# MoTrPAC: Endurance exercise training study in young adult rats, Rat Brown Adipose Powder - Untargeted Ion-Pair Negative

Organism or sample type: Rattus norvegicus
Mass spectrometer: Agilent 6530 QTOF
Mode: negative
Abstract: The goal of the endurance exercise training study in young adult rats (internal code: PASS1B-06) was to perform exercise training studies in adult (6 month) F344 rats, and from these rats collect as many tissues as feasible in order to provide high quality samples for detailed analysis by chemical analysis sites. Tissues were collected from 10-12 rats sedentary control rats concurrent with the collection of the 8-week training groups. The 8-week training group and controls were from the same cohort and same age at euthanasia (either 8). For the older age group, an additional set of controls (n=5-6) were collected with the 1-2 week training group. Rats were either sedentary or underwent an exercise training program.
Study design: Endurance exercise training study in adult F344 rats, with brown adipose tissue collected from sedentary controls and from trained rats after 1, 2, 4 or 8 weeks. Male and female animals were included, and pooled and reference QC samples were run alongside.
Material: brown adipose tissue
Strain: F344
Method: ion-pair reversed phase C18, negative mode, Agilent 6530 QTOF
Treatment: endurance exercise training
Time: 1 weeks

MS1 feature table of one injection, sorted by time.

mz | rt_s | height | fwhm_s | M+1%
1060.992 | 853 | 2.8e3 | 33 | -
918.983 | 853 | 2.6e3 | 28 | -
1004.990 | 853 | 2.4e3 | 34 | -
868.021 | 854 | 4.6e3 | 26 | -
1138.995 | 854 | 3.4e3 | 21 | -
1118.997 | 854 | 3.3e3 | 28 | -
1128.995 | 854 | 3.3e3 | 23 | -
1140.995 | 854 | 3.2e3 | 31 | -
1187.002 | 854 | 3.1e3 | 35 | -
1028.991 | 854 | 2.8e3 | 16 | -
1048.992 | 854 | 2.8e3 | 33 | -
484.254 | 855 | 4.2e3 | 26 | 45
1108.992 | 855 | 3.4e3 | 29 | -
1056.994 | 855 | 3.3e3 | 32 | -
1138.009 | 855 | 3.2e3 | 42 | -
1170.998 | 855 | 3.2e3 | 36 | -
1082.995 | 855 | 3.0e3 | 31 | -
1082.013 | 855 | 2.9e3 | 17 | -
1074.994 | 855 | 2.7e3 | 33 | -
972.988 | 855 | 2.6e3 | 22 | -
946.997 | 855 | 2.4e3 | 8 | 96
572.287 | 856 | 5.8e3 | 31 | -
1182.995 | 856 | 3.7e3 | 30 | 88
1038.986 | 856 | 3.6e3 | 32 | -
1102.995 | 856 | 3.5e3 | 24 | -
1189.000 | 856 | 3.4e3 | 33 | -
1110.994 | 856 | 3.4e3 | 27 | 95
1014.988 | 856 | 3.3e3 | 21 | -
1191.000 | 856 | 3.3e3 | 33 | -
494.263 | 856 | 3.3e3 | 8 | -
1118.008 | 856 | 3.3e3 | 34 | -
1132.999 | 856 | 3.3e3 | 33 | -
1131.000 | 856 | 3.2e3 | 32 | -
954.001 | 856 | 3.2e3 | 35 | -
1076.994 | 856 | 3.2e3 | 29 | -
1178.013 | 856 | 3.2e3 | 39 | -
1100.994 | 856 | 3.2e3 | 33 | -
1195.004 | 856 | 3.0e3 | 38 | -
1070.003 | 856 | 3.0e3 | 37 | -
328.183 | 856 | 3.0e3 | 22 | -
1180.003 | 856 | 2.9e3 | 12 | -
1034.991 | 856 | 2.7e3 | 22 | -
990.989 | 856 | 2.7e3 | 23 | -
969.998 | 856 | 2.6e3 | 37 | -
434.266 | 857 | 7.0e3 | 5 | 27
316.907 | 857 | 6.9e3 | 38 | -
992.253 | 857 | 5.6e3 | 7 | 39
132.918 | 857 | 4.3e3 | 47 | -
1196.015 | 857 | 3.6e3 | 21 | -
1134.999 | 857 | 3.6e3 | 32 | -
1030.002 | 857 | 3.5e3 | 28 | -
1142.005 | 857 | 3.4e3 | 22 | -
1084.993 | 857 | 3.2e3 | 33 | -
1090.999 | 857 | 3.2e3 | 35 | -
1180.009 | 857 | 3.2e3 | 30 | 116
1098.005 | 857 | 3.1e3 | 27 | 108
1046.989 | 857 | 3.1e3 | 22 | -
1022.002 | 857 | 2.9e3 | 41 | -
1176.012 | 857 | 2.9e3 | 34 | -
989.998 | 857 | 2.8e3 | 35 | -
1066.982 | 857 | 2.8e3 | 8 | -
970.988 | 857 | 2.7e3 | 29 | -
994.987 | 857 | 2.6e3 | 27 | -
482.271 | 857 | 2.4e3 | 5 | -
1000.983 | 857 | 2.4e3 | 17 | -
515.281 | 858 | 6.4e3 | 7 | 47
231.933 | 858 | 6.0e3 | 33 | -
1076.005 | 858 | 3.8e3 | 20 | -
1160.994 | 858 | 3.5e3 | 27 | 94
1148.999 | 858 | 3.5e3 | 32 | 102
1015.999 | 858 | 3.5e3 | 34 | -
1193.000 | 858 | 3.4e3 | 35 | -
1092.995 | 858 | 3.2e3 | 23 | -
1140.008 | 858 | 3.2e3 | 41 | -
997.998 | 858 | 3.2e3 | 17 | -
1144.009 | 858 | 3.1e3 | 16 | -
1050.993 | 858 | 3.1e3 | 27 | 93
1116.006 | 858 | 3.0e3 | 27 | -
1003.997 | 858 | 3.0e3 | 37 | -
1080.991 | 858 | 2.9e3 | 32 | -
1094.999 | 858 | 2.8e3 | 37 | 104
910.968 | 858 | 2.5e3 | 23 | -
951.995 | 858 | 2.5e3 | 37 | -
986.002 | 858 | 2.4e3 | 19 | -
992.992 | 858 | 2.4e3 | 35 | -
956.987 | 858 | 2.4e3 | 33 | -
399.304 | 858 | 2.3e3 | 10 | -
266.200 | 859 | 4.5e3 | 4 | -
1170.011 | 859 | 3.2e3 | 45 | -
1074.005 | 859 | 3.2e3 | 43 | -
1054.005 | 859 | 3.1e3 | 36 | -
1023.998 | 859 | 3.1e3 | 37 | -
1114.010 | 859 | 3.0e3 | 43 | -
1106.006 | 859 | 3.0e3 | 41 | 103
1154.011 | 859 | 3.0e3 | 37 | 111
1013.998 | 859 | 2.9e3 | 20 | -
1042.000 | 859 | 2.9e3 | 36 | 89
959.996 | 859 | 2.7e3 | 33 | -
456.287 | 859 | 2.5e3 | 5 | -
826.748 | 860 | 1.2e4 | 24 | -
1037.982 | 860 | 5.4e3 | 25 | -
1032.004 | 860 | 3.9e3 | 38 | -
1120.995 | 860 | 3.5e3 | 31 | 86
1156.999 | 860 | 3.4e3 | 26 | 102
1055.999 | 860 | 3.3e3 | 31 | -
1027.997 | 860 | 3.3e3 | 34 | -
1086.008 | 860 | 3.2e3 | 33 | -
1084.004 | 860 | 3.2e3 | 40 | -
1126.008 | 860 | 3.1e3 | 42 | -
1005.998 | 860 | 3.1e3 | 38 | -
1172.008 | 860 | 3.0e3 | 34 | -
1078.002 | 860 | 3.0e3 | 41 | -
992.002 | 860 | 3.0e3 | 24 | -
1002.992 | 860 | 2.9e3 | 22 | -
977.996 | 860 | 2.7e3 | 19 | -
955.997 | 860 | 2.6e3 | 45 | -
389.293 | 861 | 6.2e3 | 39 | -
972.232 | 861 | 4.8e3 | 8 | 37
983.981 | 861 | 3.4e3 | 8 | 71
1130.011 | 861 | 3.4e3 | 41 | -
1194.009 | 861 | 3.3e3 | 36 | -
1120.008 | 861 | 3.3e3 | 39 | -
1048.001 | 861 | 3.3e3 | 39 | -
1198.012 | 861 | 3.2e3 | 32 | -
1136.008 | 861 | 3.2e3 | 33 | -
1010.001 | 861 | 3.1e3 | 34 | 88
1058.001 | 861 | 3.1e3 | 30 | 97
744.924 | 861 | 2.7e3 | 4 | -
927.992 | 861 | 2.6e3 | 33 | -
993.999 | 861 | 2.5e3 | 35 | -
961.996 | 861 | 2.4e3 | 40 | -
1128.009 | 862 | 3.2e3 | 37 | -
1152.006 | 862 | 3.2e3 | 38 | -
1132.009 | 862 | 3.2e3 | 41 | -
1068.006 | 862 | 3.2e3 | 38 | -
1094.005 | 862 | 3.1e3 | 33 | -
1186.013 | 862 | 3.1e3 | 24 | -
1034.003 | 862 | 3.0e3 | 38 | -
1082.003 | 862 | 3.0e3 | 17 | -
1164.009 | 862 | 2.9e3 | 38 | -
1182.013 | 862 | 2.9e3 | 46 | -
1020.003 | 862 | 2.7e3 | 16 | -
965.996 | 862 | 2.7e3 | 39 | -
963.995 | 862 | 2.5e3 | 36 | -
938.000 | 862 | 2.4e3 | 10 | -
529.331 | 863 | 1.2e4 | 5 | 29
350.111 | 863 | 7.7e3 | 5 | -
309.140 | 863 | 4.8e3 | 5 | -
1192.011 | 863 | 3.4e3 | 37 | -
690.007 | 863 | 3.3e3 | 4 | -
1110.007 | 863 | 3.3e3 | 36 | -
1050.006 | 863 | 3.1e3 | 30 | -
1064.005 | 863 | 3.1e3 | 27 | -
1168.010 | 863 | 3.0e3 | 41 | -
435.085 | 863 | 3.0e3 | 4 | -
560.258 | 863 | 3.0e3 | 12 | -
520.059 | 863 | 2.8e3 | 4 | -
1025.998 | 863 | 2.8e3 | 26 | -
975.997 | 863 | 2.7e3 | 34 | -
1113.002 | 863 | 2.7e3 | 20 | -
586.299 | 863 | 2.4e3 | 17 | 59
774.981 | 863 | 2.4e3 | 6 | -
1124.003 | 864 | 3.6e3 | 34 | -
1001.999 | 864 | 3.2e3 | 38 | -
1080.007 | 864 | 3.0e3 | 36 | -
567.295 | 864 | 3.0e3 | 5 | -
1188.010 | 864 | 3.0e3 | 44 | -
943.994 | 864 | 2.6e3 | 27 | -
931.992 | 864 | 2.3e3 | 34 | -
440.143 | 865 | 4.2e3 | 6 | -
1127.115 | 865 | 3.5e3 | 8 | -
1102.004 | 865 | 3.2e3 | 29 | -
1166.008 | 865 | 3.2e3 | 39 | -
1104.006 | 865 | 3.0e3 | 41 | -
1162.018 | 865 | 2.8e3 | 10 | -
1018.001 | 865 | 2.7e3 | 43 | 72
977.976 | 865 | 2.4e3 | 8 | -
891.965 | 866 | 9.9e3 | 10 | -
948.238 | 866 | 5.9e3 | 7 | 54
1061.913 | 866 | 5.5e3 | 10 | -
503.299 | 866 | 3.3e3 | 5 | -
1185.006 | 866 | 3.2e3 | 17 | -
1088.005 | 866 | 3.2e3 | 38 | -
1092.005 | 866 | 3.2e3 | 36 | -
1156.009 | 866 | 3.1e3 | 41 | -
1072.003 | 866 | 3.1e3 | 38 | -
1036.005 | 866 | 3.0e3 | 37 | -
1018.275 | 866 | 2.8e3 | 9 | 63
1007.995 | 866 | 2.8e3 | 28 | 91
987.999 | 866 | 2.8e3 | 36 | -
957.998 | 866 | 2.6e3 | 33 | -
970.221 | 866 | 2.5e3 | 7 | -
976.944 | 867 | 7.9e3 | 10 | -
520.271 | 867 | 5.6e3 | 4 | -
957.170 | 867 | 5.1e3 | 6 | 49
1146.888 | 867 | 4.8e3 | 11 | -
365.222 | 867 | 3.9e3 | 4 | -
985.994 | 867 | 3.7e3 | 26 | -
1040.000 | 867 | 3.4e3 | 36 | -
1064.991 | 867 | 3.3e3 | 30 | 94
1090.007 | 867 | 3.3e3 | 36 | -
1174.011 | 867 | 3.1e3 | 40 | -
1146.013 | 867 | 2.9e3 | 42 | -
648.314 | 867 | 2.5e3 | 5 | -
806.987 | 868 | 1.2e4 | 10 | 25
503.362 | 868 | 7.7e3 | 6 | -
617.272 | 868 | 6.6e3 | 6 | 38
872.194 | 868 | 6.5e3 | 7 | 38
787.220 | 868 | 6.3e3 | 8 | -
702.247 | 868 | 6.0e3 | 6 | 45
1042.141 | 868 | 5.2e3 | 7 | 35
494.278 | 868 | 4.1e3 | 23 | 31
379.141 | 868 | 3.9e3 | 9 | -
595.292 | 868 | 3.9e3 | 7 | 57
1061.999 | 868 | 3.7e3 | 31 | -
1148.010 | 868 | 3.1e3 | 39 | -
1190.008 | 868 | 3.1e3 | 43 | -
1128.116 | 868 | 2.4e3 | 9 | 57
892.970 | 869 | 3.7e3 | 11 | -
1186.008 | 869 | 3.3e3 | 16 | -
1150.013 | 869 | 3.1e3 | 18 | -
1144.008 | 869 | 2.9e3 | 19 | -
995.991 | 869 | 2.8e3 | 39 | -
1096.005 | 869 | 2.6e3 | 16 | -
973.999 | 869 | 2.4e3 | 39 | -
472.321 | 870 | 4.1e3 | 6 | -
794.924 | 870 | 3.5e3 | 4 | -
1049.993 | 870 | 2.6e3 | 15 | -
1160.002 | 871 | 2.6e3 | 11 | -
388.232 | 872 | 8.9e3 | 5 | 24
1037.993 | 872 | 4.3e3 | 15 | -
494.313 | 872 | 3.8e3 | 32 | -
1066.276 | 872 | 3.7e3 | 6 | 42
291.186 | 872 | 3.6e3 | 4 | -
1115.999 | 872 | 3.0e3 | 17 | -
1044.294 | 873 | 1.2e4 | 6 | 45
586.278 | 873 | 9.1e3 | 4 | -
498.325 | 873 | 4.4e3 | 5 | 46
501.301 | 873 | 3.6e3 | 5 | -
953.005 | 873 | 3.4e3 | 13 | -
756.223 | 873 | 3.2e3 | 4 | -
671.249 | 873 | 3.1e3 | 4 | -
295.218 | 873 | 2.7e3 | 5 | -
841.198 | 873 | 2.6e3 | 4 | -
611.359 | 874 | 4.6e3 | 7 | -
581.314 | 874 | 4.2e3 | 5 | -
280.148 | 874 | 3.7e3 | 47 | -
1068.293 | 874 | 2.6e3 | 6 | -
998.254 | 874 | 2.5e3 | 8 | -
937.987 | 874 | 2.4e3 | 6 | -
768.209 | 875 | 7.0e3 | 4 | 33
853.184 | 875 | 5.6e3 | 4 | -
938.160 | 875 | 4.6e3 | 4 | -
283.229 | 875 | 4.5e3 | 7 | -
974.258 | 875 | 2.8e3 | 11 | -
991.988 | 875 | 2.7e3 | 18 | -
1108.102 | 875 | 2.6e3 | 8 | -
529.315 | 876 | 3.3e3 | 5 | -
588.300 | 876 | 3.0e3 | 8 | -
821.007 | 877 | 1.0e4 | 10 | -
905.982 | 877 | 7.8e3 | 12 | 35
505.334 | 877 | 7.5e3 | 7 | 23
990.966 | 877 | 5.6e3 | 13 | -
543.351 | 877 | 3.5e3 | 6 | -
1160.912 | 877 | 3.3e3 | 12 | -
737.039 | 877 | 3.0e3 | 12 | 52
737.417 | 877 | 2.7e3 | 5 | -
115.916 | 877 | 2.5e3 | 52 | -
227.196 | 878 | 6.9e3 | 5 | -
482.116 | 878 | 6.7e3 | 10 | -
844.927 | 878 | 4.5e3 | 4 | -
497.286 | 878 | 3.8e3 | 7 | -
565.315 | 878 | 3.0e3 | 7 | -
483.113 | 878 | 2.9e3 | 9 | -
631.294 | 878 | 2.6e3 | 4 | -
810.576 | 878 | 2.5e3 | 20 | -
1098.010 | 878 | 2.4e3 | 9 | -
557.414 | 879 | 7.0e3 | 4 | -
323.158 | 879 | 4.9e3 | 10 | -
652.061 | 879 | 4.9e3 | 8 | -
374.155 | 879 | 3.7e3 | 8 | -
647.308 | 879 | 3.5e3 | 10 | -
986.209 | 879 | 3.1e3 | 8 | -
732.286 | 879 | 2.5e3 | 9 | -
353.193 | 880 | 1.1e4 | 6 | -
815.266 | 880 | 1.1e4 | 7 | -
821.019 | 880 | 1.0e4 | 8 | -
393.164 | 880 | 9.1e3 | 7 | -
808.582 | 880 | 8.3e3 | 8 | -
730.606 | 880 | 3.1e3 | 8 | -
1160.926 | 880 | 2.6e3 | 8 | -
1000.286 | 881 | 6.1e3 | 7 | 41
824.538 | 881 | 5.5e3 | 4 | 47
323.163 | 881 | 5.5e3 | 8 | -
1020.313 | 881 | 4.8e3 | 8 | -
489.350 | 881 | 4.5e3 | 18 | 30
685.413 | 881 | 4.0e3 | 4 | -
1155.166 | 881 | 3.7e3 | 8 | 48
979.458 | 881 | 2.7e3 | 6 | 82
815.256 | 882 | 1.3e4 | 8 | -
900.235 | 882 | 9.9e3 | 9 | 47
393.159 | 882 | 9.9e3 | 7 | -
314.160 | 882 | 9.2e3 | 8 | -
646.308 | 882 | 7.9e3 | 11 | -
808.569 | 882 | 7.5e3 | 19 | -
985.211 | 882 | 7.2e3 | 10 | -
1070.179 | 882 | 6.3e3 | 8 | -
752.478 | 882 | 3.5e3 | 7 | 43
817.262 | 882 | 2.8e3 | 7 | -
1064.430 | 882 | 2.5e3 | 7 | 69
570.317 | 882 | 2.5e3 | 6 | -
496.302 | 883 | 5.7e3 | 5 | -
555.331 | 883 | 3.7e3 | 4 | -
529.281 | 884 | 8.9e3 | 5 | 27
397.219 | 884 | 7.0e3 | 6 | -
643.276 | 884 | 5.3e3 | 5 | -
953.429 | 884 | 5.2e3 | 8 | -
931.447 | 884 | 3.8e3 | 8 | 77
526.304 | 884 | 3.6e3 | 4 | -
475.331 | 884 | 3.2e3 | 6 | -
589.378 | 885 | 9.5e3 | 5 | -
568.346 | 885 | 4.4e3 | 3 | -
579.295 | 885 | 4.1e3 | 4 | -
1038.404 | 885 | 3.2e3 | 8 | -
1123.379 | 885 | 2.6e3 | 7 | -
557.427 | 888 | 7.1e3 | 4 | -
522.303 | 888 | 5.7e3 | 4 | -
597.295 | 888 | 5.5e3 | 7 | -
546.300 | 888 | 3.6e3 | 5 | -
132.924 | 888 | 3.1e3 | 30 | -
1005.005 | 888 | 3.1e3 | 14 | -
1046.347 | 888 | 3.0e3 | 5 | -
570.331 | 888 | 2.4e3 | 7 | -
609.256 | 889 | 1.1e4 | 5 | 35
544.274 | 889 | 1.0e4 | 7 | 36
835.050 | 889 | 4.9e3 | 12 | -
920.026 | 889 | 4.3e3 | 11 | 27
694.234 | 889 | 4.3e3 | 5 | 32
829.296 | 889 | 4.2e3 | 5 | -
779.212 | 889 | 3.4e3 | 6 | -
685.276 | 889 | 2.6e3 | 6 | -
493.337 | 889 | 2.6e3 | 11 | -
663.295 | 891 | 1.2e4 | 4 | 32
450.263 | 891 | 1.2e4 | 6 | 25
520.268 | 891 | 1.1e4 | 6 | 33
531.273 | 891 | 1.1e4 | 6 | 30
670.234 | 891 | 1.0e4 | 5 | 38
665.095 | 891 | 9.8e3 | 12 | -
323.189 | 891 | 7.1e3 | 5 | -
848.452 | 891 | 5.8e3 | 5 | -
410.236 | 891 | 5.2e3 | 5 | -
925.166 | 891 | 2.9e3 | 6 | -
555.304 | 892 | 1.1e4 | 7 | -
868.518 | 892 | 1.1e4 | 5 | 60
826.469 | 892 | 1.0e4 | 5 | -
411.165 | 892 | 9.6e3 | 11 | -
653.300 | 892 | 6.8e3 | 9 | 36
976.305 | 892 | 6.7e3 | 7 | 47
407.188 | 892 | 6.6e3 | 11 | 25
755.211 | 892 | 6.4e3 | 5 | -
557.385 | 892 | 6.1e3 | 5 | 38
552.331 | 892 | 5.4e3 | 8 | 44
840.189 | 892 | 4.7e3 | 5 | -
691.301 | 892 | 4.3e3 | 5 | -
412.163 | 892 | 3.0e3 | 12 | -
225.186 | 892 | 2.7e3 | 7 | -
669.297 | 892 | 2.6e3 | 7 | -
335.189 | 892 | 2.4e3 | 6 | -
561.256 | 893 | 9.9e3 | 5 | 32
646.233 | 893 | 6.0e3 | 5 | -
1019.611 | 893 | 5.8e3 | 4 | 69
660.349 | 893 | 4.9e3 | 6 | 37
592.252 | 893 | 4.8e3 | 5 | -
1124.650 | 893 | 3.3e3 | 4 | -
830.506 | 893 | 2.9e3 | 5 | 63
558.287 | 893 | 2.7e3 | 9 | -
836.253 | 894 | 1.0e4 | 6 | -
929.494 | 894 | 7.8e3 | 6 | 56
566.330 | 894 | 7.5e3 | 6 | -
921.231 | 894 | 6.1e3 | 6 | 37
1100.653 | 894 | 5.8e3 | 4 | -
1014.472 | 894 | 4.8e3 | 6 | 48
802.469 | 894 | 4.4e3 | 6 | -
1006.208 | 894 | 4.3e3 | 5 | -
531.347 | 894 | 3.5e3 | 6 | -
297.243 | 894 | 3.4e3 | 7 | -
588.314 | 894 | 3.1e3 | 5 | 39
731.211 | 894 | 2.8e3 | 5 | -
1099.449 | 894 | 2.8e3 | 5 | 59
1185.630 | 894 | 2.6e3 | 4 | -
824.452 | 894 | 2.4e3 | 7 | -
750.072 | 895 | 6.2e3 | 12 | 31
367.216 | 895 | 5.1e3 | 5 | -
544.281 | 895 | 3.8e3 | 5 | -
843.312 | 895 | 3.6e3 | 10 | -
568.313 | 895 | 3.3e3 | 7 | -
467.311 | 895 | 2.5e3 | 5 | -
303.233 | 896 | 1.0e4 | 6 | 30
609.257 | 896 | 8.7e3 | 5 | -
594.302 | 896 | 8.4e3 | 4 | 33
